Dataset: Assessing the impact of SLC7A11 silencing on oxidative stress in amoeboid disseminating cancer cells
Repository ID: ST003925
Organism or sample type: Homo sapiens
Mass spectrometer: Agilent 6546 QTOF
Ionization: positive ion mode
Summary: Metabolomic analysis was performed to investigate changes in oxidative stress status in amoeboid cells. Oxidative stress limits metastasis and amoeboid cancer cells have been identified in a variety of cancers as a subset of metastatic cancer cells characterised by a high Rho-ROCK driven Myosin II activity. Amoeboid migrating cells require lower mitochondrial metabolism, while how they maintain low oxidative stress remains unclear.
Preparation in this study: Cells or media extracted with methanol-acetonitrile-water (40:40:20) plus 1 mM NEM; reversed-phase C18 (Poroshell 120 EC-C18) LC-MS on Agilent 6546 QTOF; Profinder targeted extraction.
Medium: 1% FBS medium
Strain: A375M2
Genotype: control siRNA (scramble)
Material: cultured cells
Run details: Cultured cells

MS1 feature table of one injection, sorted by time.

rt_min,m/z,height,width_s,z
11.96,1124.859,8.6e3,6,-
11.96,1400.155,8.5e3,5,-
11.96,1122.856,8.5e3,6,3
11.96,1062.741,8.1e3,6,-
11.96,1134.914,8.1e3,8,-
11.96,1052.055,7.9e3,6,-
11.96,1202.281,7.7e3,11,-
11.96,1204.481,7.6e3,7,2
11.96,1294.533,7.4e3,7,-
11.96,1126.053,7.2e3,8,-
11.96,1139.048,7.2e3,6,-
11.96,1119.996,7.2e3,5,3
11.96,1065.298,7.1e3,10,-
11.96,1204.631,6.9e3,7,2
11.96,1137.772,6.8e3,7,-
11.96,1063.920,6.8e3,7,-
11.96,1295.678,6.7e3,5,-
11.96,1126.457,6.4e3,10,-
11.96,1206.492,5.3e3,9,-
11.97,1050.239,1.4e4,6,-
11.97,988.643,1.3e4,7,-
11.97,1294.220,1.0e4,9,-
11.97,1124.327,8.8e3,5,3
11.97,1053.069,8.6e3,9,-
11.97,1400.314,7.6e3,5,-
11.97,1054.562,7.3e3,4,-
11.97,992.341,7.1e3,8,-
11.97,1140.650,5.3e3,8,-
11.99,335.209,1.6e4,4,-
11.99,190.085,1.4e4,5,-
11.99,1120.274,1.1e4,9,2
11.99,345.186,9.1e3,4,-
11.99,1203.136,8.8e3,7,-
11.99,1053.313,8.4e3,12,-
11.99,1050.690,6.2e3,7,-
12.01,358.377,8.9e3,9,-
12.01,374.902,7.2e3,135,-
12.02,922.000,1.3e4,49,-
12.02,879.874,1.1e4,6,-
12.02,1212.063,5.7e3,7,-
12.04,279.118,1.0e4,9,-
12.04,880.073,9.7e3,7,-
12.04,1099.592,8.5e3,7,-
12.04,1053.858,7.4e3,8,-
12.06,443.186,7.4e3,9,-
12.06,879.886,5.3e3,8,-
12.06,610.803,5.2e3,22,-
12.09,372.150,2.3e4,5,-
12.09,335.096,1.3e4,6,-
12.09,103.053,1.0e4,4,-
12.09,130.064,7.3e3,4,-
12.11,104.049,9.3e3,4,-
12.11,389.211,7.3e3,4,-
12.22,257.133,5.3e3,5,-
12.24,331.206,2.5e4,13,1
12.27,196.916,7.0e3,21,-
12.27,1014.405,6.5e3,9,-
12.29,1012.495,7.0e3,8,-
12.29,1084.901,6.8e3,7,-
12.31,906.991,6.7e3,4,-
12.31,982.488,5.7e3,5,-
12.32,992.486,1.4e4,8,2
12.32,318.225,1.0e4,4,-
12.32,916.378,9.5e3,9,-
12.32,916.687,7.6e3,9,-
12.32,1083.182,6.8e3,5,-
12.32,1012.565,6.5e3,7,-
12.32,1082.619,6.4e3,8,-
12.32,1014.320,6.1e3,7,-
12.32,996.078,5.6e3,6,3
12.32,1014.572,5.2e3,10,-
12.34,992.744,1.5e4,11,-
12.34,342.345,1.2e4,5,-
12.34,992.661,1.2e4,7,-
12.34,992.576,1.2e4,9,3
12.34,916.455,1.1e4,8,-
12.34,916.534,1.1e4,7,-
12.34,994.575,1.0e4,7,-
12.34,916.296,9.8e3,8,-
12.34,851.066,8.3e3,5,-
12.34,416.139,7.1e3,9,-
12.34,916.220,6.9e3,6,-
12.34,1084.802,6.9e3,8,-
12.34,993.069,6.8e3,6,-
12.34,852.709,6.5e3,8,-
12.34,994.505,5.7e3,5,-
12.36,1082.991,1.3e4,9,-
12.36,992.822,1.2e4,11,-
12.36,1082.895,1.1e4,10,-
12.36,916.608,1.0e4,7,-
12.36,1083.081,9.6e3,10,-
12.36,1083.166,9.1e3,6,-
12.36,1082.712,8.2e3,9,-
12.36,851.138,7.7e3,7,-
12.36,918.146,7.0e3,7,-
12.36,994.732,6.8e3,7,-
12.36,935.139,6.1e3,11,-
12.36,936.445,5.7e3,14,-
12.36,935.070,5.6e3,6,-
12.37,377.215,2.7e4,6,-
